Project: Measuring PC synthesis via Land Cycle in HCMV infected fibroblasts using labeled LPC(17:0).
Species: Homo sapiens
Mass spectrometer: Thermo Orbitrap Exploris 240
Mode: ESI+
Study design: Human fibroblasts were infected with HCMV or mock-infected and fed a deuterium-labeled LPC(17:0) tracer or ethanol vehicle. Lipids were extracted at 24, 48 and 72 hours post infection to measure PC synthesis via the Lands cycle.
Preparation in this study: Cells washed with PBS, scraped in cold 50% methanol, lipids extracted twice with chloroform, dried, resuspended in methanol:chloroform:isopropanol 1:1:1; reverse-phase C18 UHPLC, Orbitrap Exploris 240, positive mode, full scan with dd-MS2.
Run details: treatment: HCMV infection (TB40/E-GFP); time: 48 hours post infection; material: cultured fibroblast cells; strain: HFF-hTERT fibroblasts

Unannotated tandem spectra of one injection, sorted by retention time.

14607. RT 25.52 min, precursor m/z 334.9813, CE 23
large at m/z 54.645 60.730 61.623 63.430 72.859 103.847 110.427 168.697 248.263.

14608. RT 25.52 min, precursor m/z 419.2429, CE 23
large at m/z 78.966 173.196 203.923 229.922 268.293 375.111 393.875.

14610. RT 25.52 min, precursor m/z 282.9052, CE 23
large at m/z 54.082 88.908 105.940 144.179 236.074 247.889.

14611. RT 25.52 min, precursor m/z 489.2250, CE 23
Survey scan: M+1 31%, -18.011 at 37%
large at m/z 489.225.
small at m/z 202.003 300.791 353.867 397.905.

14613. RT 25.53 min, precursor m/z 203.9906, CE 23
large at m/z 203.990.
small at m/z 117.033.

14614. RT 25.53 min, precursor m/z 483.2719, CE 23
large at m/z 57.921 81.008 234.000 302.700 348.294 483.271.

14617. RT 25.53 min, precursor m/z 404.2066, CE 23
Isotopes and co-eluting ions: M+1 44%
large at m/z 52.937 112.997 115.001 138.893 202.066 268.892 348.239 367.684.

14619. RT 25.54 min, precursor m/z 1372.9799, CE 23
large at m/z 189.850 190.778 468.143 490.054 781.125.

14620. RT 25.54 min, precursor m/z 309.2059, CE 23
large at m/z 52.838 55.242 65.715 134.476 205.023 224.364 294.457.

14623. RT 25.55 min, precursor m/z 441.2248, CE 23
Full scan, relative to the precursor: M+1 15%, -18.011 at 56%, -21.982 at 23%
large at m/z 441.225.
small at m/z 88.978 98.018 256.268 260.707 263.872 376.964 437.007.

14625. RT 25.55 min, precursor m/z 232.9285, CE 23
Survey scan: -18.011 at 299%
large at m/z 140.874 158.987.

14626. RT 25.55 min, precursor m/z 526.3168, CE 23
large at m/z 60.349 72.124 85.468 124.866 132.720 213.902 242.029.
